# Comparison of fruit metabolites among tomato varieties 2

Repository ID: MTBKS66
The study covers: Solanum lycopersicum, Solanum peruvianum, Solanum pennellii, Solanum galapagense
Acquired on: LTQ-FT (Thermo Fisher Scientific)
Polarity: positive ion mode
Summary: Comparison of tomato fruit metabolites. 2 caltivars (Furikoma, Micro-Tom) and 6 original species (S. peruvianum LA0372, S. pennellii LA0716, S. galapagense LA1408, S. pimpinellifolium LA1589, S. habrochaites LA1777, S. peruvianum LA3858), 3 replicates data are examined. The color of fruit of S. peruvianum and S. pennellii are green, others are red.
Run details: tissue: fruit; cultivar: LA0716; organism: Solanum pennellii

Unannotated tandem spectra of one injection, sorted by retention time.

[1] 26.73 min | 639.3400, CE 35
# LARGE [above 20% of base peak]
459.2029	477.2958	495.2804	603.3320	621.3099
# SMALL [below 20%]
211.0503	267.1711	285.2137	300.8689	315.2203	375.1978	411.3359	427.4118	428.2908	429.2979	475.0709	479.3464	493.1896	501.4139	507.9929	555.1702	558.5630	567.3185	573.5394	579.3015	585.2051	607.5878	622.2725

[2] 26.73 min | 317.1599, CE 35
# LARGE [above 20% of base peak]
109.0070	127.1472	154.9899	215.1450	229.1141	299.1525
# SMALL [below 20%]
97.1127	169.0849	197.1264	210.9157	246.3102	271.1317	302.1342	307.9637

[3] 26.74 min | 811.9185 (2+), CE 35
# LARGE [above 20% of base peak]
680.7576	736.6628	737.4647
# SMALL [below 20%]
308.3156	666.2826	667.1354	680.1467	681.3983	723.1913	724.1191	728.5728	788.8638	789.5383	794.0886	794.9055	802.5706	995.4155	996.3880	1065.5693	1066.5967	1067.5516	1164.5793	1165.5569	1166.5046	1167.5112	1221.5819	1222.5245	1223.5676

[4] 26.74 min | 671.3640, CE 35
# LARGE [above 20% of base peak]
459.2843	477.4215	491.5746	509.1864	653.3702
# SMALL [below 20%]
233.2651	234.1383	283.2999	315.2919	353.2231	375.2556	407.1956	413.0578	425.3143	435.5247	445.9724	488.2141	490.9572	494.9794	511.2935	525.0920	578.5779	595.4711	624.5856	627.4068	628.0863	635.3338	639.3378

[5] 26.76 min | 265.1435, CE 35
# LARGE [above 20% of base peak]
238.0624	247.1429
# SMALL [below 20%]
131.1495	149.1781	151.0907	163.1195	175.1852	177.2288	180.9457	185.1991	186.9664	194.1086	195.0449	201.0600	202.0206	205.1540	209.0737	217.1217	219.1447	220.1894	221.2584	223.0207	235.0500	250.1382

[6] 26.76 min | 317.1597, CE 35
# LARGE [above 20% of base peak]
109.0843	127.1344	155.0204	215.1143	229.1786	299.1125
# SMALL [below 20%]
97.1125	168.9933	197.1615	210.9805	288.1590	302.2116

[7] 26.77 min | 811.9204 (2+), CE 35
# LARGE [above 20% of base peak]
680.7151	736.7245	737.4648	789.0157
# SMALL [below 20%]
308.2825	666.0939	666.8679	667.6489	672.5370	679.9540	681.4422	723.1768	723.9615	728.2615	729.0096	738.4658	794.0715	802.7365	996.5063	1065.4270	1066.4635	1067.5310	1164.6128	1165.5702	1166.5399	1167.5680	1222.5760	1223.5950

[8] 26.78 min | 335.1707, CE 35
# LARGE [above 20% of base peak]
289.1800	299.1128	307.2636	317.1680	326.1983
# SMALL [below 20%]
123.0943	135.0436	151.0410	171.0801	179.0955	181.0006	205.2238	225.1535	233.2910	244.7370	251.2059	252.0974	253.8222	255.1560	266.9737	272.2765	277.1259	278.9700	281.9178	291.0962	308.0960	313.1938	319.3153

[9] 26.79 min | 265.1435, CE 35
# LARGE [above 20% of base peak]
166.1696	190.9151	201.9230	209.1716	219.2073	233.0909	237.0958	238.0458	246.8367	257.2679
# SMALL [below 20%]
95.1238	111.1452	114.9270	130.9287	151.0996	153.0842	165.0497	174.1541	175.1171	177.1714	181.2115	194.1138	205.1866	223.1865	248.1243	249.2584	255.1333	256.1587

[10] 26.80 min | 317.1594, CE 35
# LARGE [above 20% of base peak]
109.0895	127.1006	155.0381	215.1631	229.1853	299.0589
# SMALL [below 20%]
96.9845	145.1543	168.9369	187.1966	197.0705	210.9059	257.1792	271.1722	281.0497	301.9745

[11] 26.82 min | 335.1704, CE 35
# LARGE [above 20% of base peak]
213.2607	251.1326	289.0348	299.1116	317.2411
# SMALL [below 20%]
123.1057	127.1141	147.1655	156.9832	159.1924	166.1522	171.1163	203.1982	207.0711	209.2253	219.0780	232.8681	239.0843	242.9074	261.0215	279.2621	286.7433	291.2311	292.9725	312.9135	315.1697	316.1997	318.2244

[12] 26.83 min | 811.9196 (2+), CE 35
# LARGE [above 20% of base peak]
680.3398	681.0178	736.6565	737.4608
# SMALL [below 20%]
308.1303	666.3641	667.1077	681.9774	722.6000	723.5068	727.9700	728.8536	780.7098	788.4142	789.0764	793.8497	794.6926	802.7791	995.4002	1066.5537	1067.4993	1164.4133	1165.5356	1166.5748	1167.6711	1222.4585	1223.6146

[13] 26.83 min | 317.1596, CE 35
# LARGE [above 20% of base peak]
127.0659	155.0366	215.1678	229.0811	299.1357
# SMALL [below 20%]
169.0103	197.0079	210.9375	212.2397	271.2621	281.2163	287.1149	302.1912	303.2109

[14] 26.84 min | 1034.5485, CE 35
# LARGE [above 20% of base peak]
1016.5254
# SMALL [below 20%]
398.3619	578.4691	902.5909	1017.4739

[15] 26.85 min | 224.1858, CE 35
# LARGE [above 20% of base peak]
183.0558	207.1409	208.1674
# SMALL [below 20%]
178.0660	181.1271	196.1564	197.0967	206.2581	210.0862

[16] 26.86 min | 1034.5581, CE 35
# LARGE [above 20% of base peak]
1016.4589
# SMALL [below 20%]
398.3876	560.3063	578.3981	872.4999	902.4967	1017.4062

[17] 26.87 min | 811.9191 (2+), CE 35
# LARGE [above 20% of base peak]
680.3655	681.0331	736.9337	737.5836	788.9991
# SMALL [below 20%]
308.2756	456.3940	666.2968	667.0601	681.9345	723.2601	724.0386	728.2914	729.1042	794.1372	794.9734	802.6000	995.4250	996.4119	1065.6106	1066.4767	1067.4382	1164.4921	1165.4956	1166.5208	1167.5703	1222.5742	1223.4775

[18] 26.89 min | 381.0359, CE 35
# LARGE [above 20% of base peak]
311.9713	312.9620

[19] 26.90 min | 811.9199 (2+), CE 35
# LARGE [above 20% of base peak]
680.1709	680.9393	736.6635	737.3524	788.9182
# SMALL [below 20%]
308.2882	666.0905	666.9650	723.1667	723.9521	727.8669	728.7983	738.0328	793.8551	794.4897	802.5123	995.3554	996.3962	1065.4208	1066.5391	1067.5714	1164.5040	1165.5940	1166.5439	1167.5544	1222.4929	1223.5435	1224.4738

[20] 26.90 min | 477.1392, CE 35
# LARGE [above 20% of base peak]
315.0974

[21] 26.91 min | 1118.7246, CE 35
# LARGE [above 20% of base peak]
827.1866	893.5363	921.5864	938.5724	956.4990	1058.5266	1071.9877	1074.6299	1086.6514	1100.0745
# SMALL [below 20%]
463.2285	637.3275	794.4483	955.3522

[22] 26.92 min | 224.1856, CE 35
# LARGE [above 20% of base peak]
182.9073	207.0431	208.0512
# SMALL [below 20%]
126.0863	153.1870	159.0716	164.0090	166.1525	167.9664	178.0743	189.2318	190.0998	193.1461	195.9714	196.9302	199.0467	200.9971	210.0925

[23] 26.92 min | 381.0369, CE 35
# LARGE [above 20% of base peak]
311.9324	312.9405

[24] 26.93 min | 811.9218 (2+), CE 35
# LARGE [above 20% of base peak]
680.1176	680.8301	737.2331	737.9551	789.0332
# SMALL [below 20%]
456.2604	666.6114	681.5272	723.2780	723.9835	728.5063	736.4715	793.9441	794.6656	802.4137	995.4902	996.4238	1065.5275	1066.3455	1067.4808	1164.5901	1165.4949	1166.4917	1167.6960	1222.6522	1223.6396

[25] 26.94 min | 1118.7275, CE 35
# LARGE [above 20% of base peak]
696.6536	799.3128	893.4498	902.2467	926.3346	958.4608
# SMALL [below 20%]
665.8744	1028.0286	1060.2692

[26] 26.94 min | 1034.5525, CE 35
# LARGE [above 20% of base peak]
1016.4990
# SMALL [below 20%]
398.4681	416.4213	560.5007	578.4387	872.4248	902.5364	1017.5286

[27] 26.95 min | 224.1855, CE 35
# LARGE [above 20% of base peak]
207.1619	208.0815
# SMALL [below 20%]
161.1153	165.0727	167.9426	178.1330	183.0667	188.1241	189.1089	196.0425	197.0488	209.9755

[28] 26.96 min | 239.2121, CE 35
# LARGE [above 20% of base peak]
151.0317	193.1466	221.1434	223.0116
# SMALL [below 20%]
89.0746	97.1328	99.0934	108.8958	115.0805	127.1604	141.1428	154.9696	165.0946	166.0942	167.1080	176.0739	177.1861	183.0092	202.1460	202.9710	204.1019	207.8108	218.8898	222.1917

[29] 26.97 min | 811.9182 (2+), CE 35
# LARGE [above 20% of base peak]
680.7510	736.7637	737.5255	789.0040
# SMALL [below 20%]
665.7637	666.6982	667.3740	680.0776	681.4914	722.3858	723.3657	728.1315	728.7610	738.4796	789.9870	794.2216	802.4397	995.6782	1065.5267	1066.5144	1067.3529	1164.8070	1165.6858	1166.5234	1167.6948	1221.7405	1222.6932	1223.5698

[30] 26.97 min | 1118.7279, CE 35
# LARGE [above 20% of base peak]
609.5896	784.5773	790.2542	804.8813	842.3416	937.2994	956.5896	987.9530	1002.4078	1074.0422	1100.6589
# SMALL [below 20%]
809.5243
